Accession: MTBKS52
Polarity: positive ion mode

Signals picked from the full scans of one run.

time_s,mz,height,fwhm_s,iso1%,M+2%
1055,731.699,2.1e1,3,-,-
1055,751.538,1.8e1,4,-,-
1055,283.217,1.6e1,5,-,-
1055,406.321,3.9e1,7,-,-
1055,511.498,3.6e1,3,-,-
1055,530.829,2.9e1,7,-,-
1055,841.772,2.3e1,4,-,-
1055,481.435,1.9e1,4,-,-
1056,589.526,7.3e1,4,-,-
1056,549.497,5.4e1,5,-,-
1056,545.467,4.5e1,16,-,-
1056,100.113,4.5e1,4,-,-
1056,739.662,2.0e1,6,-,-
1056,691.675,4.2e1,7,-,-
1056,447.900,2.3e1,6,-,-
1057,645.589,6.4e1,4,-,-
1057,537.896,4.7e1,18,-,-
1057,584.588,4.5e1,5,-,-
1057,401.934,4.5e1,7,-,-
1057,639.542,3.4e1,5,-,-
1057,186.141,3.0e1,4,-,-
1057,105.955,2.0e1,9,-,-
1057,637.632,5.4e1,4,-,-
1057,728.692,4.4e1,7,-,-
1057,796.748,2.1e1,3,-,-
1058,633.584,6.9e1,5,-,-
1058,567.566,5.2e1,3,-,-
1058,666.800,4.6e1,7,-,-
1058,754.680,3.1e1,4,-,-
1058,635.870,2.8e1,6,-,-
1058,932.731,1.6e1,4,-,-
1058,469.916,6.3e1,14,-,-
1058,553.542,6.3e1,6,-,-
1058,698.635,5.2e1,7,-,-
1058,684.611,5.1e1,11,-,-
1058,877.828,4.3e1,11,-,-
1058,677.667,4.2e1,3,-,-
1058,1382.702,3.5e1,5,-,-
1058,758.721,3.3e1,4,-,-
1058,871.758,1.7e1,4,-,-
1058,801.677,1.5e1,5,-,-
1059,612.606,5.1e1,4,-,-
1059,673.879,4.3e1,15,-,-
1059,703.679,3.7e1,8,-,-
1059,487.357,3.4e1,4,-,-
1059,1210.697,3.1e1,5,-,-
1059,1278.686,3.0e1,8,-,-
1059,1217.764,2.3e1,4,-,-
1059,1178.748,7.1e1,3,-,-
1059,1246.736,5.2e1,10,-,-
1059,1074.727,4.3e1,9,-,-
1059,605.885,4.1e1,7,-,-
1059,1006.740,3.9e1,9,-,-
1059,1450.707,3.2e1,6,-,-
1059,940.780,2.8e1,5,-,-
1059,923.789,2.6e1,10,-,-
1059,990.759,2.5e1,5,-,-
1059,977.761,1.8e1,4,-,-
1059,808.794,1.8e1,4,-,-
1059,467.426,1.6e1,4,-,-
1060,642.587,6.5e1,7,-,-
1060,1314.737,6.0e1,4,-,-
1060,561.506,4.8e1,4,-,-
1060,938.735,4.6e1,8,-,-
1060,545.456,3.9e1,8,-,-
1060,547.484,3.6e1,3,-,-
1060,945.815,3.5e1,6,-,-
1060,1013.807,3.4e1,10,-,-
1060,1081.803,3.1e1,4,-,-
1060,939.756,2.0e1,6,-,-
1060,536.510,7.0e1,6,-,-
1060,665.664,5.3e1,5,-,-
1060,532.472,5.1e1,11,-,-
1060,740.675,3.1e1,3,-,-
1060,762.757,3.1e1,5,-,-
1060,1346.649,2.7e1,6,-,-
1060,1518.660,2.7e1,5,-,-
1060,478.422,2.2e1,5,-,-
1060,1058.718,2.0e1,4,-,-
1060,1654.636,1.6e1,4,-,-
1061,1142.703,3.7e1,11,-,-
1061,681.583,3.6e1,6,-,-
1061,1382.676,3.4e1,3,-,-
1061,711.644,3.1e1,4,-,-
1061,854.787,2.2e1,7,-,-
1061,922.769,1.5e1,6,-,-
1061,577.536,6.3e1,4,-,-
1061,684.626,5.3e1,7,-,-
1061,768.718,3.0e1,4,-,-
1061,567.872,2.6e1,6,-,-
1061,786.787,2.5e1,4,-,-
1061,991.774,1.4e1,4,-,-
1062,603.548,7.4e1,5,-,-
1062,688.650,7.3e1,13,-,-
1062,741.857,5.1e1,10,-,-
1062,687.634,4.8e1,7,-,-
1062,523.493,3.6e1,8,-,-
1062,756.701,3.2e1,4,-,-
1062,264.924,1.9e1,5,-,-
1062,704.671,7.5e1,6,-,-
1062,600.534,6.7e1,12,-,-
1062,1110.770,6.5e1,5,-,-
1062,611.617,4.7e1,7,-,-
1062,401.929,3.7e1,4,-,-
1062,446.879,2.9e1,4,-,-
1062,480.440,2.8e1,6,-,-
1062,530.453,2.8e1,3,-,-
1062,507.452,2.5e1,4,-,-
1062,513.504,2.2e1,4,-,-
1062,227.950,2.1e1,5,-,-
1063,586.524,7.0e1,9,-,-
1063,659.594,6.8e1,5,-,-
1063,682.599,5.9e1,7,-,-
1063,544.466,3.6e1,6,-,-
1063,242.924,3.4e1,8,-,-
1063,443.320,2.4e1,6,-,-
1063,615.537,6.3e1,3,-,-
1063,680.693,5.6e1,6,-,-
1063,655.571,5.1e1,3,-,-
1063,558.484,5.0e1,4,-,-
1063,625.520,2.9e1,6,-,-
1063,487.372,1.9e1,5,-,-
1063,514.853,1.7e1,2,-,-
1064,700.645,6.7e1,7,-,-
1064,534.483,6.6e1,6,-,-
1064,561.499,5.5e1,6,-,-
1064,673.871,5.4e1,6,-,-
1064,685.608,4.7e1,5,-,-
1064,713.620,3.7e1,4,-,-
1064,944.785,2.2e1,3,-,-
1064,338.337,1.7e1,5,-,-
1064,704.680,7.5e1,4,-,-
1064,603.540,7.3e1,7,-,-
1064,656.589,6.9e1,10,-,-
1064,671.593,6.3e1,4,-,-
1064,716.674,6.1e1,11,-,-
1064,597.596,5.5e1,11,-,-
1064,732.703,5.0e1,5,-,-
1064,498.489,4.5e1,7,-,-
1064,703.656,4.5e1,4,-,-
1064,492.439,3.0e1,11,-,-
1064,1210.667,2.2e1,2,-,-
1064,478.429,2.0e1,3,-,-
1064,326.876,1.8e1,5,-,-
1065,675.633,7.2e1,6,-,-
1065,665.647,6.8e1,11,-,-
1065,701.650,4.9e1,6,-,-
1065,714.672,4.8e1,7,-,-
1065,698.644,4.7e1,6,-,-
1065,573.496,4.6e1,2,-,-
1065,723.667,3.9e1,4,-,-
1065,1006.721,3.5e1,4,-,-
1065,527.416,2.2e1,4,-,-
1065,629.551,6.8e1,13,-,-
1065,675.619,6.8e1,5,-,-
1065,694.472,3.0e1,8,-,-
1065,528.430,2.0e1,3,-,-
1066,657.589,7.1e1,14,-,-
1066,679.636,6.8e1,5,-,-
1066,560.496,6.3e1,6,-,-
1066,694.672,6.1e1,4,-,-
1066,431.911,2.5e1,3,-,-
1066,450.387,2.0e1,2,-,-
1066,628.559,7.4e1,8,-,-
1066,600.526,7.0e1,5,-,-
1066,570.580,5.4e1,3,-,-
1066,572.502,5.1e1,5,-,-
1066,809.831,4.3e1,6,-,-
1066,521.473,3.8e1,11,-,-
1066,519.453,3.7e1,7,-,-
1066,571.465,3.3e1,4,-,-
1066,454.416,2.2e1,4,-,-
1066,686.432,2.0e1,4,-,-
1067,522.491,7.3e1,4,-,-
1067,551.516,6.5e1,11,-,-
1067,654.576,5.0e1,4,-,-
1067,697.626,4.4e1,3,-,-
1067,532.468,4.4e1,2,-,-
1067,105.954,3.7e1,3,-,-
1067,480.432,3.3e1,5,-,-
1068,706.681,7.4e1,4,-,-
1068,601.531,5.9e1,8,-,-
1068,528.538,3.4e1,5,-,-
1068,338.333,2.9e1,3,-,-
1069,192.976,5.3e1,3,-,-
1069,104.504,4.3e1,3,-,-
1069,107.961,4.1e1,4,-,-
1070,117.959,6.2e1,3,-,-
1070,462.808,5.9e1,3,-,-
1070,375.780,5.7e1,4,-,-
1070,408.784,5.4e1,4,-,-
1070,412.782,4.6e1,3,-,-
1070,422.785,4.5e1,6,-,-
1070,139.920,4.1e1,4,-,-
1070,112.958,5.4e1,3,-,-
1070,108.959,2.3e1,3,-,-
1070,476.704,1.6e1,4,-,-
1071,275.878,7.5e1,5,-,-
1071,420.783,6.3e1,3,-,-
1071,127.968,2.3e1,6,-,-
1071,130.008,1.9e1,4,-,-
1072,138.974,5.5e1,3,-,-
1072,156.959,4.9e1,5,-,-
1072,473.707,1.3e1,4,-,-
1073,165.981,7.2e1,6,-,-
1073,272.879,4.2e1,4,-,-
1073,139.466,1.6e1,3,-,-
1073,487.719,2.1e1,6,-,-
1073,463.712,1.6e1,3,-,-
1074,174.952,7.5e1,3,-,-
1074,133.925,6.0e1,5,-,-
1074,293.853,5.1e1,3,-,-
1074,201.973,3.6e1,4,-,-
1074,300.889,3.1e1,4,-,-
1075,145.931,4.9e1,3,-,-
1075,425.764,3.7e1,9,-,-
1075,126.965,3.5e1,3,-,-
1075,163.990,3.0e1,7,-,-
1075,195.990,1.8e1,3,-,-
1075,299.893,5.3e1,4,-,-
1075,421.784,3.4e1,4,-,-
1075,100.506,2.4e1,7,-,-
1075,158.000,2.0e1,4,-,-
1076,246.860,7.6e1,5,-,-
1076,287.883,6.5e1,4,-,-
1076,408.781,6.4e1,6,-,-
1076,115.968,4.3e1,3,-,-
1076,148.469,1.5e1,4,-,-
1076,537.696,1.1e1,2,-,-
1076,171.990,6.5e1,15,-,-
1076,110.518,4.7e1,13,-,-
1076,411.769,1.4e1,5,-,-
1077,144.980,4.5e1,11,-,-
1077,152.997,1.6e1,4,-,-
1077,206.427,1.6e1,3,-,-
1077,456.765,1.4e1,7,-,-
1077,304.881,2.9e1,5,-,-
1077,109.019,2.2e1,12,-,-
1077,580.652,1.6e1,4,-,-
1077,133.930,1.6e1,2,-,-
1078,185.913,2.2e1,11,-,-
1078,103.955,2.1e1,10,-,-
1078,210.918,6.6e1,5,-,-
1078,223.908,4.1e1,3,-,-
1078,191.921,1.9e1,4,-,-
1078,136.458,1.7e1,7,-,-
1079,185.958,7.1e1,9,-,-
1079,145.925,3.3e1,5,-,-
1079,426.839,2.5e1,4,-,-
1079,235.942,2.4e1,6,-,-
1079,308.852,1.7e1,6,-,-
1079,386.824,6.3e1,10,-,-
1079,149.952,4.3e1,15,-,-
1079,309.838,2.6e1,6,-,-
1079,249.383,2.6e1,5,-,-
1079,131.970,2.6e1,8,-,-
1079,336.854,2.4e1,5,-,-
1079,339.825,1.4e1,3,-,-
1079,527.690,1.4e1,5,-,-
1079,445.729,1.1e1,7,-,-
1080,350.860,2.9e1,5,-,-
1080,301.846,2.7e1,4,-,-
1080,125.467,2.7e1,8,-,-
1080,607.641,2.2e1,5,-,-
1080,125.964,1.9e1,4,-,-
1080,484.795,1.8e1,6,-,-
1080,176.971,1.4e1,6,-,-
1081,338.840,6.5e1,13,-,-
1081,305.867,5.5e1,6,-,-
1081,241.885,3.9e1,9,-,-
1081,455.758,3.4e1,6,-,-
1081,490.730,2.1e1,6,-,-
1081,256.887,1.7e1,3,-,-
1081,133.971,3.0e1,6,-,-
1081,387.810,2.3e1,4,-,-
1081,134.470,2.0e1,5,-,-
1081,172.956,1.8e1,4,-,-
1082,223.911,3.0e1,5,-,-
1082,335.863,1.8e1,4,-,-
1082,384.818,1.8e1,5,-,-
1082,340.835,1.5e1,7,-,-
1082,165.444,5.8e1,16,-,-
1082,117.939,2.8e1,4,-,-
1082,412.762,2.4e1,7,-,-
1083,304.887,3.3e1,5,-,-
1083,117.953,1.7e1,5,-,-
1083,136.462,1.5e1,4,-,-
1083,492.722,1.4e1,4,-,-
1083,579.653,2.5e1,4,-,-
1084,414.740,6.2e1,11,-,-
1084,115.964,5.2e1,11,-,-
1084,180.985,1.2e1,5,-,-
1084,145.982,1.2e1,4,-,-
1084,126.965,2.0e1,5,-,-
1084,361.799,1.5e1,4,-,-
1084,173.948,1.2e1,7,-,-
1085,287.882,6.5e1,4,-,-
1085,275.880,3.7e1,4,-,-
1085,236.941,2.9e1,5,-,-
1085,191.927,1.3e1,2,-,-
1085,112.018,2.7e1,3,-,-
1085,140.957,2.5e1,8,-,-
1085,138.987,1.8e1,5,-,-
1086,142.959,7.6e1,12,-,-
1086,338.833,5.2e1,5,-,-
1086,247.859,1.6e1,3,-,-
1086,225.891,1.4e1,2,-,-
1086,111.515,1.1e1,3,-,-
1086,149.948,3.0e1,4,-,-
1086,156.970,2.5e1,5,-,-
1086,217.855,1.2e1,5,-,-
1087,293.838,7.1e1,4,-,-
1087,184.980,2.0e1,8,-,-
1087,408.777,3.5e1,6,-,-
1087,410.765,3.1e1,4,-,-
1087,174.446,1.3e1,5,-,-
1087,176.967,1.2e1,3,-,-
1088,287.886,6.6e1,8,-,-
1088,169.979,2.0e1,6,-,-
1088,289.873,1.1e1,4,-,-
1088,310.843,4.5e1,4,-,-
1089,159.965,6.9e1,16,-,-
1089,276.894,2.1e1,7,-,-
1089,147.964,3.0e1,3,-,-
1089,100.508,2.5e1,18,-,-
1089,126.962,2.1e1,3,-,-
1089,398.735,1.2e1,7,-,-
1090,318.792,1.3e1,5,-,-
1090,414.742,3.7e1,4,-,-
1090,144.932,2.1e1,14,-,-
1090,411.768,1.4e1,6,-,-
1091,299.890,1.6e1,2,-,-
1092,241.878,2.3e1,5,-,-
1092,247.860,1.4e1,3,-,-
1092,412.740,1.2e1,5,-,-
1095,339.830,1.1e1,4,-,-
1095,338.839,4.5e1,19,-,-
1095,157.998,1.4e1,3,-,-
1096,149.948,1.9e1,8,-,-
1096,140.953,1.6e1,4,-,-
1096,115.964,3.3e1,11,-,-
1097,275.884,2.6e1,4,-,-
1097,131.966,1.2e1,7,-,-
1097,408.787,2.3e1,8,-,-
1099,145.934,4.5e1,8,-,-
1099,107.947,1.4e1,5,-,-
1100,210.916,1.5e1,7,-,-
1102,159.969,4.3e1,4,-,-
1102,336.841,1.3e1,4,-,-
1103,146.935,1.7e1,5,-,-
1104,145.930,4.6e1,17,-,-
1104,140.954,1.5e1,5,-,-
1104,363.788,1.6e1,7,-,-
1105,186.952,4.3e1,11,-,-
1106,117.932,3.2e1,3,-,-
1106,241.881,1.6e1,4,-,-
1106,143.958,4.3e1,18,-,-
1107,131.970,1.1e1,4,-,-
1109,163.938,1.2e1,4,-,-
1109,154.962,1.7e1,6,-,-
1109,195.922,1.3e1,5,-,-
1110,143.960,3.8e1,10,-,-
1110,135.941,2.5e1,5,-,-
1110,258.883,5.3e1,15,-,-
1110,139.964,3.9e1,5,-,-
1111,100.927,1.8e1,4,-,-
1111,135.946,2.7e1,9,-,-
1112,146.938,1.9e1,4,-,-
1113,338.848,1.6e1,4,-,-
1114,100.930,1.7e1,5,-,-
1114,117.934,4.6e1,31,-,-
1115,114.968,1.8e1,4,-,-
1115,111.960,1.2e1,3,-,-
1115,210.918,1.1e1,7,-,-
1116,146.933,2.3e1,5,-,-
1116,414.740,1.4e1,6,-,-
1116,338.836,1.7e1,6,-,-
1118,135.941,3.0e1,9,-,-
1119,118.941,6.8e1,50,-,-
1119,142.957,2.8e1,11,-,-
1121,159.962,2.8e1,5,-,-
1121,246.860,2.0e1,3,-,-
1122,107.950,2.2e1,4,-,-
1123,303.877,1.1e1,4,-,-
1124,186.953,3.4e1,15,-,-
1125,100.929,2.4e1,10,-,-
1125,193.920,2.2e1,5,-,-
1126,145.928,4.9e1,8,-,-
1127,159.965,2.9e1,6,-,-
1128,143.959,2.6e1,6,-,-
1128,130.964,4.9e1,19,-,-
1129,146.931,2.0e1,7,-,-
1130,142.962,2.3e1,8,-,-
1133,145.932,5.1e1,6,-,-
1135,246.863,1.3e1,3,-,-
1137,142.956,2.0e1,3,-,-
1138,163.941,1.9e1,6,-,-
1139,186.954,2.9e1,4,-,-
1140,130.963,3.2e1,15,-,-
1140,100.932,1.7e1,4,-,-
